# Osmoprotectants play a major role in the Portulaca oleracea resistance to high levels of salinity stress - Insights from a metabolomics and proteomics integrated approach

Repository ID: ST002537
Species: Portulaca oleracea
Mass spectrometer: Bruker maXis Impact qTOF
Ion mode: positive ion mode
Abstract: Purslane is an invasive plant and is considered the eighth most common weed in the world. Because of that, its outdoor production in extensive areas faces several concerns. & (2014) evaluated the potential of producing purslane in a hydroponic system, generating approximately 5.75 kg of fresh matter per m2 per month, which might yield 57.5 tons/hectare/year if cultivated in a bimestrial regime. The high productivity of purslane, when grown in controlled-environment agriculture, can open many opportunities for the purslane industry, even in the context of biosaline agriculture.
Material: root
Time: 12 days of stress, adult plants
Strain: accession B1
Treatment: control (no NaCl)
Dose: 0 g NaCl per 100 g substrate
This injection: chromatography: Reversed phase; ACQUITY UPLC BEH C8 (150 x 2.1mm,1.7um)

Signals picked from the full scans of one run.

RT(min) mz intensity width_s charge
15.91 638.4 1.4e3 8 -
15.91 81.0 1.3e3 4 -
15.91 751.5 1.2e3 1 -
15.91 783.0 1.4e3 4 -
15.91 696.0 1.3e3 2 -
15.92 485.9 1.4e3 2 -
15.93 508.4 1.6e3 8 -
15.93 378.3 2.3e3 32 -
15.94 510.3 1.7e3 9 -
15.95 334.3 1.7e3 6 -
15.95 89.0 1.6e3 11 -
15.97 590.4 1.3e3 2 -
15.98 194.1 1.3e3 3 -
15.98 548.4 1.1e3 2 -
15.99 439.4 1.7e3 15 -
15.99 584.5 1.3e3 6 -
15.99 590.4 1.6e3 3 -
15.99 582.4 1.5e3 13 -
16.00 664.5 1.1e3 4 -
16.00 635.5 1.9e3 10 -
16.01 385.3 2.1e3 3 -
16.01 485.9 1.6e3 7 -
16.02 109.5 1.5e3 2 -
16.03 91.0 1.4e3 4 -
16.03 577.9 1.8e3 7 -
16.04 619.4 2.2e3 2 -
16.04 694.0 1.3e3 3 -
16.04 98.5 2.2e3 21 -
16.04 679.4 1.4e3 4 -
16.05 393.3 2.0e3 4 -
16.05 613.5 1.7e3 5 -
16.05 589.4 1.7e3 2 -
16.05 245.2 1.6e3 4 -
16.05 659.5 1.2e3 2 -
16.05 515.4 2.0e3 4 -
16.05 407.3 1.3e3 3 -
16.06 239.1 1.9e3 17 -
16.06 256.3 1.8e3 2 -
16.07 427.2 1.5e3 3 -
16.07 523.6 1.5e3 10 -
16.07 723.0 1.5e3 8 -
16.07 656.5 1.4e3 3 -
16.08 385.3 2.2e3 8 -
16.08 371.2 2.1e3 4 -
16.09 393.3 2.2e3 5 -
16.09 100.5 1.3e3 3 -
16.09 754.5 1.4e3 2 -
16.09 545.4 1.3e3 6 -
16.09 551.6 1.3e3 3 -
16.10 147.0 1.6e3 7 -
16.11 494.6 1.5e3 6 -
16.11 612.5 1.9e3 3 -
16.12 98.5 1.8e3 12 -
16.12 325.3 1.4e3 2 -
16.12 754.0 1.3e3 3 -
16.12 725.0 2.1e3 45 -
16.14 751.5 1.5e3 4 -
16.14 194.1 1.9e3 11 -
16.15 339.3 1.8e3 23 -
16.15 84.1 1.0e3 2 -
16.16 568.5 1.9e3 5 -
16.16 783.0 1.2e3 4 -
16.16 160.0 1.5e3 8 -
16.16 797.5 1.3e3 7 -
16.16 147.0 1.3e3 3 -
16.17 469.3 2.2e3 11 -
16.17 457.3 1.8e3 6 -
16.17 752.0 1.6e3 3 -
16.17 250.2 2.1e3 64 -
16.18 256.3 2.3e3 18 -
16.19 109.5 1.4e3 7 -
16.20 501.4 1.9e3 8 -
16.20 485.4 1.8e3 5 -
16.20 723.0 1.6e3 9 -
16.20 594.9 1.4e3 3 -
16.21 551.6 1.5e3 10 -
16.21 727.5 1.3e3 3 -
16.21 663.5 1.2e3 4 -
16.22 245.1 1.5e3 9 -
16.22 477.8 1.1e3 2 -
16.22 150.1 1.9e3 4 -
16.23 441.3 1.9e3 4 -
16.23 452.4 1.6e3 2 -
16.24 162.0 1.6e3 28 -
16.24 501.4 1.7e3 4 -
16.25 421.3 2.2e3 4 -
16.25 408.3 1.9e3 3 -
16.25 339.3 1.3e3 2 -
16.25 726.0 1.2e3 2 -
16.25 754.5 1.9e3 33 -
16.25 441.3 1.4e3 2 -
16.25 100.5 1.4e3 2 -
16.25 429.3 1.3e3 6 -
16.25 394.3 1.3e3 6 -
16.26 571.5 1.3e3 3 -
16.26 725.5 2.0e3 42 -
16.26 698.5 1.5e3 5 -
16.26 591.4 1.3e3 2 -
16.27 144.0 1.9e3 74 -
16.27 319.3 1.7e3 3 -
16.28 142.0 1.1e3 3 -
16.29 91.0 1.6e3 6 -
16.29 610.2 1.4e3 16 -
16.29 363.3 1.2e3 2 -
16.29 441.4 2.0e3 5 -
16.29 594.9 1.2e3 3 -
16.30 393.3 2.3e3 4 -
16.30 151.1 1.7e3 3 -
16.30 371.3 1.8e3 6 -
16.31 367.1 1.1e3 3 -
16.32 415.3 1.3e3 6 -
16.33 751.5 1.8e3 10 -
16.34 98.5 1.6e3 2 -
16.35 304.3 2.1e3 6 -
16.35 297.2 1.3e3 4 -
16.36 106.0 1.5e3 8 -
16.37 694.0 2.1e3 27 -
16.37 385.3 1.9e3 12 -
16.37 723.0 1.4e3 3 -
16.38 150.1 1.5e3 10 -
16.39 98.0 1.4e3 4 -
16.40 224.1 1.6e3 8 -
16.40 103.1 1.1e3 2 -
16.41 167.0 1.3e3 2 -
16.42 160.0 1.6e3 3 -
16.44 91.0 1.5e3 14 -
16.44 698.4 1.7e3 4 -
16.44 383.3 1.1e3 4 -
16.45 81.0 1.9e3 6 -
16.45 723.0 1.2e3 3 -
16.46 391.3 2.0e3 4 -
16.46 167.0 1.8e3 4 -
16.47 279.2 1.7e3 9 -
16.47 494.6 1.7e3 18 -
16.47 98.5 1.4e3 2 -
16.47 728.6 1.3e3 2 -
16.49 339.3 1.5e3 19 -
16.49 325.3 1.1e3 3 -
16.50 283.3 2.3e3 11 -
16.50 144.0 1.7e3 11 -
16.51 129.1 1.1e3 2 -
16.54 570.5 1.6e3 9 -
16.54 160.0 1.8e3 6 -
16.55 372.3 1.6e3 2 -
16.55 684.6 1.6e3 7 -
16.55 754.0 1.9e3 41 -
16.57 129.1 1.7e3 4 -
16.57 575.1 1.4e3 1 -
16.57 667.0 1.3e3 7 -
16.57 751.5 1.5e3 14 -
16.57 383.3 1.3e3 4 -
16.58 241.2 1.9e3 12 -
16.59 458.3 1.6e3 6 -
16.59 106.0 1.7e3 2 -
16.60 496.4 1.5e3 3 -
16.60 540.4 1.5e3 2 -
16.61 391.3 1.4e3 5 -
16.61 640.5 1.7e3 9 -
16.63 195.1 1.9e3 17 -
16.64 501.4 1.4e3 6 -
16.64 452.4 1.2e3 6 -
16.64 385.3 1.2e3 2 -
16.65 325.3 1.5e3 5 -
16.66 473.2 2.1e3 7 -
16.66 725.0 1.5e3 8 -
16.66 496.4 1.3e3 6 -
16.67 645.5 1.2e3 5 -
16.67 694.0 1.2e3 2 -
16.69 377.3 1.7e3 9 -
16.69 547.2 1.5e3 3 -
16.70 162.0 1.4e3 9 -
16.71 606.9 1.9e3 11 -
16.71 496.3 1.9e3 8 -
16.71 211.0 1.8e3 6 -
16.71 193.0 1.9e3 6 -
16.71 81.0 1.2e3 2 -
16.72 501.4 1.8e3 4 -
16.73 458.4 1.8e3 4 -
16.73 245.1 1.3e3 5 -
16.73 601.5 1.4e3 2 -
16.73 391.3 1.1e3 3 -
16.74 754.5 1.8e3 5 -
16.75 557.4 1.8e3 11 -
16.75 150.1 1.7e3 12 -
16.75 570.5 1.2e3 6 -
16.77 596.5 1.7e3 10 -
16.77 289.1 1.0e3 3 -
16.78 162.0 1.3e3 4 -
16.78 144.0 1.6e3 12 -
16.78 725.0 1.6e3 8 -
16.78 391.3 1.4e3 3 -
16.80 526.4 1.6e3 11 -
16.82 150.1 1.4e3 4 -
16.83 469.3 2.0e3 12 -
16.84 245.1 1.3e3 3 -
16.85 665.0 1.9e3 6 -
16.86 250.2 1.9e3 14 -
16.87 783.0 1.5e3 6 -
16.87 409.3 1.4e3 5 -
16.87 469.4 2.2e3 8 -
